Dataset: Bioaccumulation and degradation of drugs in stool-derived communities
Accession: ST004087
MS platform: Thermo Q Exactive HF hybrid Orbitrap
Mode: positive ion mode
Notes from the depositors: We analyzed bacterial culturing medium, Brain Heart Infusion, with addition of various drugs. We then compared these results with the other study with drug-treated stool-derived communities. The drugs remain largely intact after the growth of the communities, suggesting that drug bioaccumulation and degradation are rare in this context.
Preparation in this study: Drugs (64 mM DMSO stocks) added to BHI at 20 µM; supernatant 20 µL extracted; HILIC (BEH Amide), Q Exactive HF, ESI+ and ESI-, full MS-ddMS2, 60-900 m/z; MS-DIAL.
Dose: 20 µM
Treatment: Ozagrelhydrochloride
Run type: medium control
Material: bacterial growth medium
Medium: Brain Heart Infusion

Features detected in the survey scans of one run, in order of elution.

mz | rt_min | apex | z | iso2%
248.139 | 1.97 | 5.7e5 | - | -
443.323 | 1.97 | 5.4e5 | 1 | -
84.056 | 1.97 | 4.7e5 | - | -
114.055 | 1.97 | 4.7e5 | - | -
428.250 | 1.97 | 3.8e5 | - | -
476.296 | 1.97 | 3.8e5 | - | -
402.307 | 1.97 | 2.1e6 | 1 | -
313.155 | 1.97 | 1.8e6 | - | -
211.119 | 1.97 | 1.5e6 | - | -
117.102 | 1.97 | 1.0e6 | - | -
147.055 | 1.97 | 8.9e5 | - | -
177.139 | 1.97 | 7.6e5 | - | -
246.134 | 1.97 | 6.2e5 | - | -
512.287 | 1.97 | 5.4e5 | - | -
390.176 | 1.97 | 5.2e5 | - | -
208.156 | 1.97 | 4.8e5 | - | -
553.379 | 1.97 | 4.2e5 | - | -
275.160 | 1.97 | 4.1e5 | - | -
434.277 | 1.97 | 3.9e5 | - | -
75.069 | 1.97 | 3.7e5 | - | -
109.076 | 1.98 | 1.7e6 | - | -
303.134 | 1.98 | 1.1e6 | - | -
138.103 | 1.98 | 7.8e5 | - | -
158.092 | 1.98 | 5.8e5 | - | -
308.197 | 1.98 | 4.0e5 | - | -
760.423 | 1.98 | 3.9e5 | - | -
285.135 | 1.99 | 4.2e6 | 1 | -
127.073 | 1.99 | 2.4e6 | - | -
200.092 | 1.99 | 2.0e6 | - | -
298.114 | 1.99 | 8.9e5 | - | -
223.155 | 1.99 | 4.0e5 | - | -
169.097 | 1.99 | 3.6e6 | 1 | -
62.787 | 1.99 | 3.2e6 | - | -
131.095 | 1.99 | 2.9e6 | - | -
114.066 | 1.99 | 2.1e6 | - | -
62.788 | 1.99 | 2.1e6 | - | -
594.397 | 1.99 | 1.6e6 | 1 | -
299.196 | 1.99 | 1.4e6 | - | -
110.071 | 1.99 | 1.0e6 | - | -
351.075 | 1.99 | 9.3e5 | - | -
473.345 | 1.99 | 7.5e5 | - | -
273.132 | 1.99 | 5.9e5 | - | -
219.124 | 1.99 | 5.1e5 | - | -
148.108 | 1.99 | 4.2e5 | - | -
63.038 | 1.99 | 3.7e5 | - | -
137.141 | 1.99 | 3.6e5 | - | -
231.145 | 1.99 | 3.5e5 | - | -
746.419 | 2.00 | 4.5e6 | 1 | 13
252.147 | 2.00 | 3.1e6 | - | -
441.307 | 2.00 | 2.5e6 | 1 | -
370.208 | 2.00 | 2.4e6 | 1 | -
264.171 | 2.00 | 2.2e6 | 1 | -
169.061 | 2.00 | 1.7e6 | - | -
186.087 | 2.00 | 1.6e6 | - | -
552.376 | 2.00 | 1.5e6 | - | -
100.051 | 2.00 | 1.2e6 | - | -
625.367 | 2.00 | 1.1e6 | - | -
273.160 | 2.00 | 1.0e6 | - | -
99.056 | 2.00 | 9.1e5 | - | -
626.368 | 2.00 | 8.3e5 | - | -
221.092 | 2.00 | 7.5e5 | - | -
136.062 | 2.00 | 7.1e5 | - | -
839.522 | 2.00 | 5.7e5 | - | -
198.160 | 2.00 | 5.3e5 | - | -
189.102 | 2.00 | 4.3e5 | - | -
184.144 | 2.00 | 4.1e5 | - | -
291.116 | 2.00 | 3.8e5 | - | -
358.187 | 2.00 | 3.7e5 | - | -
838.444 | 2.00 | 3.4e5 | - | -
237.123 | 2.01 | 4.5e6 | 1 | 6
518.259 | 2.01 | 1.7e6 | 1 | -
247.119 | 2.01 | 1.6e6 | - | -
333.181 | 2.01 | 1.2e6 | - | -
196.097 | 2.01 | 1.1e6 | - | -
252.169 | 2.01 | 8.8e5 | - | -
671.413 | 2.01 | 7.8e5 | 1 | -
241.154 | 2.01 | 7.6e5 | - | -
534.232 | 2.01 | 6.8e5 | - | -
271.144 | 2.01 | 5.5e5 | - | -
588.433 | 2.01 | 5.3e5 | - | -
871.491 | 2.01 | 5.1e5 | - | -
199.119 | 2.01 | 4.9e5 | - | -
81.045 | 2.01 | 4.8e5 | - | -
470.261 | 2.01 | 4.7e5 | - | -
215.102 | 2.01 | 4.5e5 | - | -
280.996 | 2.01 | 4.1e5 | - | -
172.072 | 2.01 | 4.0e5 | - | -
139.087 | 2.01 | 4.3e6 | - | -
362.193 | 2.01 | 1.2e6 | - | -
627.317 | 2.01 | 1.2e6 | 1 | -
215.048 | 2.01 | 8.8e5 | - | -
554.330 | 2.01 | 8.3e5 | 1 | -
310.187 | 2.01 | 7.6e5 | - | -
572.344 | 2.01 | 5.8e5 | - | -
116.107 | 2.01 | 5.6e5 | - | -
429.307 | 2.01 | 5.5e5 | 1 | -
550.196 | 2.01 | 5.1e5 | - | -
217.129 | 2.01 | 4.0e5 | - | -
282.134 | 2.01 | 3.5e5 | - | -
678.397 | 2.01 | 3.5e5 | - | -
740.456 | 2.02 | 3.2e6 | 1 | 11
419.215 | 2.02 | 2.7e6 | 1 | -
200.103 | 2.02 | 2.6e6 | 1 | -
239.139 | 2.02 | 1.2e6 | - | -
607.320 | 2.02 | 8.7e5 | - | -
221.128 | 2.02 | 6.0e5 | - | -
390.223 | 2.02 | 4.4e5 | - | -
283.165 | 2.02 | 3.6e5 | - | -
223.094 | 2.03 | 3.8e6 | - | -
163.123 | 2.03 | 1.1e6 | - | -
127.087 | 2.03 | 1.0e6 | - | -
328.166 | 2.03 | 9.4e5 | 1 | -
287.142 | 2.03 | 7.1e5 | - | -
366.225 | 2.03 | 5.6e5 | - | -
113.048 | 2.03 | 5.0e5 | - | -
165.113 | 2.03 | 4.8e5 | - | -
199.071 | 2.03 | 4.5e5 | - | -
453.282 | 2.03 | 4.0e5 | - | -
386.137 | 2.03 | 3.4e5 | - | -
197.128 | 2.03 | 4.5e6 | 1 | -
489.365 | 2.03 | 3.1e6 | 1 | -
216.098 | 2.03 | 2.0e6 | - | -
61.296 | 2.03 | 1.6e6 | - | -
61.297 | 2.03 | 1.2e6 | - | -
267.168 | 2.03 | 7.4e5 | - | -
345.111 | 2.03 | 6.0e5 | - | -
692.398 | 2.03 | 5.3e5 | 1 | -
717.455 | 2.03 | 4.7e5 | - | -
152.071 | 2.03 | 4.6e5 | - | -
240.102 | 2.03 | 4.6e5 | - | -
303.239 | 2.04 | 2.2e6 | 1 | -
228.171 | 2.04 | 1.5e6 | - | -
246.183 | 2.04 | 1.0e6 | - | -
374.171 | 2.04 | 1.0e6 | - | -
561.313 | 2.04 | 7.6e5 | 1 | -
166.134 | 2.04 | 7.5e5 | - | -
327.239 | 2.04 | 6.9e5 | - | -
644.413 | 2.04 | 6.4e5 | - | -
531.329 | 2.04 | 6.4e5 | 1 | -
244.097 | 2.04 | 5.7e5 | - | -
332.208 | 2.04 | 5.6e5 | - | -
128.071 | 2.04 | 5.5e5 | - | -
319.185 | 2.04 | 5.2e5 | - | -
251.114 | 2.04 | 4.8e5 | - | -
137.071 | 2.04 | 4.5e5 | - | -
259.129 | 2.04 | 4.1e5 | - | -
301.155 | 2.04 | 3.6e5 | - | -
199.181 | 2.04 | 3.4e5 | - | -
102.128 | 2.05 | 3.7e6 | - | -
540.376 | 2.05 | 1.1e6 | 1 | -
401.276 | 2.05 | 1.0e6 | 1 | -
303.134 | 2.05 | 8.1e5 | - | -
228.123 | 2.05 | 4.5e5 | - | -
417.249 | 2.05 | 4.2e5 | - | -
249.160 | 2.05 | 3.8e5 | - | -
98.830 | 2.05 | 3.5e5 | - | -
378.239 | 2.06 | 3.1e6 | 1 | -
452.250 | 2.06 | 2.1e6 | 1 | -
445.245 | 2.06 | 1.3e6 | 2 | -
496.323 | 2.06 | 8.6e5 | 1 | -
348.156 | 2.06 | 6.6e5 | 1 | -
523.360 | 2.06 | 4.6e5 | - | -
436.292 | 2.06 | 3.7e5 | - | -
208.108 | 2.06 | 3.5e5 | - | -
131.118 | 2.06 | 1.9e6 | - | -
498.329 | 2.06 | 1.8e6 | 1 | -
249.090 | 2.06 | 1.4e6 | - | -
228.098 | 2.06 | 6.5e5 | - | -
101.071 | 2.06 | 6.3e5 | - | -
324.146 | 2.06 | 5.0e5 | - | -
435.260 | 2.06 | 3.6e5 | - | -
186.112 | 2.06 | 3.4e5 | - | -
194.092 | 2.07 | 4.4e6 | 1 | -
211.144 | 2.07 | 2.6e6 | - | -
268.129 | 2.07 | 2.4e6 | 1 | -
213.123 | 2.07 | 1.1e6 | - | -
158.081 | 2.07 | 7.4e5 | - | -
233.059 | 2.07 | 6.5e5 | - | -
392.181 | 2.07 | 5.3e5 | - | -
157.097 | 2.07 | 4.8e5 | - | -
678.419 | 2.07 | 4.6e5 | 1 | -
243.080 | 2.07 | 4.3e5 | - | -
684.372 | 2.07 | 4.2e5 | 1 | -
301.249 | 2.07 | 4.1e5 | - | -
240.123 | 2.07 | 3.7e5 | - | -
126.066 | 2.07 | 3.6e5 | - | -
316.187 | 2.07 | 3.5e5 | - | -
296.197 | 2.07 | 3.3e5 | - | -
171.113 | 2.08 | 2.9e6 | 1 | -
140.071 | 2.08 | 2.9e6 | - | -
113.071 | 2.08 | 1.9e6 | - | -
192.087 | 2.08 | 1.4e6 | - | -
155.118 | 2.08 | 1.2e6 | - | -
106.087 | 2.08 | 1.1e6 | - | -
282.192 | 2.08 | 1.1e6 | - | -
151.087 | 2.08 | 1.0e6 | - | -
415.292 | 2.08 | 8.4e5 | - | -
359.208 | 2.08 | 7.3e5 | - | -
154.109 | 2.08 | 6.2e5 | - | -
273.144 | 2.08 | 5.0e5 | - | -
150.066 | 2.08 | 4.7e5 | - | -
366.225 | 2.08 | 3.6e5 | - | -
429.235 | 2.08 | 3.5e5 | - | -
314.092 | 2.08 | 3.9e6 | 1 | -
377.146 | 2.08 | 2.4e6 | - | -
273.127 | 2.08 | 2.3e6 | 1 | -
210.113 | 2.08 | 1.7e6 | - | -
319.165 | 2.08 | 1.3e6 | - | -
174.124 | 2.08 | 1.3e6 | - | -
232.118 | 2.08 | 1.2e6 | - | -
239.085 | 2.08 | 1.1e6 | - | -
270.218 | 2.08 | 8.1e5 | - | -
238.119 | 2.08 | 7.8e5 | - | -
532.313 | 2.08 | 7.2e5 | - | -
285.155 | 2.08 | 5.2e5 | - | -
172.108 | 2.08 | 4.9e5 | - | -
355.187 | 2.08 | 4.7e5 | - | -
408.249 | 2.08 | 4.6e5 | - | -
708.429 | 2.08 | 4.2e5 | - | -
102.128 | 2.09 | 3.1e6 | - | -
172.097 | 2.09 | 1.2e6 | - | -
143.118 | 2.09 | 7.4e5 | - | -
337.223 | 2.09 | 7.4e5 | - | -
414.224 | 2.09 | 7.4e5 | - | -
304.202 | 2.09 | 4.9e5 | - | -
388.292 | 2.10 | 1.2e6 | 1 | -
199.144 | 2.10 | 1.0e6 | - | -
176.128 | 2.10 | 1.0e6 | - | -
252.182 | 2.10 | 9.7e5 | - | -
147.076 | 2.10 | 6.9e5 | - | -
643.382 | 2.10 | 3.4e5 | - | -
132.113 | 2.11 | 3.7e6 | - | -
159.113 | 2.11 | 1.2e6 | - | -
218.139 | 2.11 | 6.1e5 | - | -
226.154 | 2.11 | 6.0e5 | - | -
154.097 | 2.11 | 5.4e5 | - | -
301.223 | 2.11 | 4.4e5 | - | -
292.177 | 2.11 | 3.5e5 | - | -
241.155 | 2.11 | 4.3e6 | 1 | -
485.345 | 2.11 | 2.9e6 | 1 | -
564.351 | 2.11 | 2.4e6 | 1 | -
739.413 | 2.11 | 1.3e6 | - | -
449.274 | 2.11 | 1.1e6 | - | -
215.139 | 2.11 | 1.1e6 | - | -
82.053 | 2.11 | 1.0e6 | - | -
465.248 | 2.11 | 4.2e5 | - | -
511.251 | 2.11 | 3.9e5 | - | -
269.088 | 2.12 | 3.7e6 | 1 | -
407.239 | 2.12 | 2.9e6 | - | -
110.072 | 2.12 | 2.8e6 | - | -
503.200 | 2.12 | 2.3e6 | - | -
562.335 | 2.12 | 1.9e6 | - | -
576.350 | 2.12 | 1.3e6 | - | -
256.202 | 2.12 | 1.1e6 | - | -
213.087 | 2.12 | 1.1e6 | - | -
234.112 | 2.12 | 1.0e6 | - | -
207.124 | 2.12 | 8.5e5 | - | -
431.232 | 2.12 | 6.8e5 | - | -
217.108 | 2.12 | 6.0e5 | - | -
234.105 | 2.12 | 5.7e5 | - | -
211.108 | 2.12 | 5.1e5 | - | -
204.123 | 2.12 | 5.0e5 | - | -
293.233 | 2.12 | 4.9e5 | - | -
385.208 | 2.12 | 4.8e5 | - | -
69.706 | 2.12 | 4.8e5 | - | -
482.297 | 2.12 | 4.4e5 | - | -
400.292 | 2.12 | 4.4e5 | - | -
238.191 | 2.13 | 3.6e6 | - | -
443.250 | 2.13 | 1.8e6 | - | -
282.192 | 2.13 | 1.3e6 | - | -
271.165 | 2.13 | 1.1e6 | - | -
150.077 | 2.13 | 1.1e6 | - | -
649.332 | 2.13 | 1.0e6 | - | -
673.319 | 2.13 | 9.6e5 | 1 | -
82.054 | 2.13 | 8.4e5 | - | -
287.171 | 2.13 | 7.6e5 | - | -
247.129 | 2.13 | 6.2e5 | - | -
134.118 | 2.13 | 5.7e5 | - | -
215.085 | 2.13 | 5.3e5 | - | -
394.234 | 2.13 | 4.8e5 | - | -
327.141 | 2.13 | 3.7e5 | - | -
357.228 | 2.13 | 4.2e6 | 1 | -
231.116 | 2.13 | 3.8e6 | - | -
195.160 | 2.13 | 3.3e6 | 1 | -
169.097 | 2.13 | 3.2e6 | 1 | -
207.113 | 2.13 | 1.1e6 | - | -
350.207 | 2.13 | 9.1e5 | - | -
386.276 | 2.13 | 7.3e5 | - | -
159.092 | 2.13 | 6.6e5 | - | -
69.705 | 2.13 | 6.4e5 | - | -
447.260 | 2.13 | 6.2e5 | - | -
226.118 | 2.13 | 6.1e5 | - | -
282.182 | 2.13 | 5.9e5 | - | -
387.260 | 2.13 | 4.2e5 | - | -
156.835 | 2.13 | 3.9e5 | - | -
304.177 | 2.14 | 4.1e6 | 1 | -
140.090 | 2.14 | 3.9e6 | - | -
324.145 | 2.14 | 3.1e6 | - | -
83.050 | 2.14 | 2.8e6 | - | -
344.182 | 2.14 | 1.6e6 | - | -
314.179 | 2.14 | 8.9e5 | 2 | -
694.413 | 2.14 | 7.6e5 | - | -
271.189 | 2.14 | 7.3e5 | - | -
67.547 | 2.14 | 7.1e5 | - | -
544.313 | 2.14 | 6.9e5 | - | -
589.343 | 2.14 | 5.2e5 | - | -
67.548 | 2.14 | 5.1e5 | - | -
538.274 | 2.14 | 4.8e5 | - | -
685.366 | 2.14 | 4.0e5 | - | -
224.176 | 2.15 | 2.1e6 | - | -
297.127 | 2.15 | 2.0e6 | 1 | -
790.413 | 2.15 | 8.6e5 | 1 | -
118.098 | 2.15 | 6.5e5 | - | -
273.145 | 2.15 | 5.9e5 | - | -
364.223 | 2.15 | 5.4e5 | - | -
650.335 | 2.15 | 3.4e5 | - | -
294.167 | 2.15 | 2.1e6 | - | -
183.113 | 2.15 | 2.0e6 | 1 | -
528.248 | 2.15 | 1.6e6 | - | -
754.449 | 2.15 | 8.0e5 | - | -
680.398 | 2.15 | 6.5e5 | - | -
176.082 | 2.15 | 5.0e5 | - | -
396.224 | 2.15 | 4.8e5 | - | -
266.102 | 2.15 | 3.6e5 | - | -
293.172 | 2.16 | 2.9e6 | 1 | -
257.101 | 2.16 | 2.3e6 | - | -
335.044 | 2.16 | 1.2e6 | - | -
117.102 | 2.16 | 1.2e6 | - | -
673.403 | 2.16 | 9.1e5 | - | -
214.107 | 2.16 | 9.1e5 | - | -
273.074 | 2.16 | 8.9e5 | - | -
346.161 | 2.16 | 6.1e5 | - | -
253.118 | 2.16 | 4.5e5 | - | -
238.155 | 2.16 | 4.4e5 | - | -
507.209 | 2.16 | 4.1e5 | - | -
229.097 | 2.17 | 4.6e6 | 1 | -
725.398 | 2.17 | 3.7e6 | 1 | -
202.155 | 2.17 | 1.3e6 | - | -
513.268 | 2.17 | 1.2e6 | - | -
76.076 | 2.17 | 1.0e6 | - | -
550.336 | 2.17 | 8.8e5 | 1 | -
479.287 | 2.17 | 7.3e5 | - | -
529.242 | 2.17 | 7.0e5 | - | -
758.455 | 2.17 | 5.0e5 | - | -
202.123 | 2.17 | 4.7e5 | - | -
546.327 | 2.17 | 4.4e5 | - | -
223.144 | 2.17 | 4.2e5 | - | -
524.344 | 2.17 | 3.0e6 | 1 | -
581.366 | 2.17 | 1.8e6 | 1 | -
229.155 | 2.17 | 1.4e6 | 1 | -
173.128 | 2.17 | 1.3e6 | - | -
126.066 | 2.17 | 1.2e6 | - | -
399.260 | 2.17 | 1.1e6 | - | -
549.339 | 2.17 | 1.1e6 | - | -
158.096 | 2.17 | 1.0e6 | - | -
374.276 | 2.17 | 8.1e5 | - | -
422.240 | 2.17 | 7.7e5 | 1 | -
497.345 | 2.17 | 6.6e5 | - | -
171.113 | 2.17 | 5.6e5 | - | -
421.242 | 2.17 | 5.4e5 | - | -
445.302 | 2.17 | 4.7e5 | - | -
271.140 | 2.17 | 4.0e5 | - | -
122.820 | 2.17 | 3.9e5 | - | -
292.118 | 2.17 | 3.4e5 | - | -
221.103 | 2.18 | 2.9e6 | - | -
360.195 | 2.18 | 2.5e6 | - | -
386.168 | 2.18 | 1.9e6 | - | -
282.156 | 2.18 | 1.4e6 | - | -
657.397 | 2.18 | 1.3e6 | 1 | -
732.466 | 2.18 | 9.7e5 | - | -
413.275 | 2.18 | 8.2e5 | 1 | -
616.381 | 2.18 | 7.4e5 | - | -
220.108 | 2.18 | 6.7e5 | - | -
243.183 | 2.18 | 6.3e5 | - | -
401.276 | 2.18 | 5.4e5 | - | -
253.154 | 2.18 | 5.2e5 | - | -
314.149 | 2.18 | 4.4e5 | - | -
170.081 | 2.18 | 4.1e5 | - | -
408.249 | 2.18 | 3.8e5 | - | -
362.208 | 2.19 | 4.5e6 | 1 | -
393.236 | 2.19 | 4.2e6 | - | -
276.171 | 2.19 | 3.9e6 | 1 | -
207.088 | 2.19 | 2.6e6 | - | -
225.160 | 2.19 | 1.0e6 | - | -
305.150 | 2.19 | 9.6e5 | - | -
433.245 | 2.19 | 9.2e5 | 1 | -
315.192 | 2.19 | 7.9e5 | - | -
602.366 | 2.19 | 7.3e5 | - | -
60.546 | 2.19 | 5.3e5 | - | -
181.072 | 2.19 | 5.0e5 | - | -
334.140 | 2.19 | 4.8e5 | - | -
289.224 | 2.19 | 4.8e5 | - | -
174.039 | 2.19 | 4.5e5 | - | -
60.547 | 2.19 | 4.0e5 | - | -
253.101 | 2.19 | 3.8e5 | - | -
145.097 | 2.19 | 3.4e5 | - | -
228.069 | 2.19 | 3.4e5 | - | -
303.106 | 2.20 | 1.8e6 | - | -
638.387 | 2.20 | 1.8e6 | - | -
259.165 | 2.20 | 1.3e6 | - | -
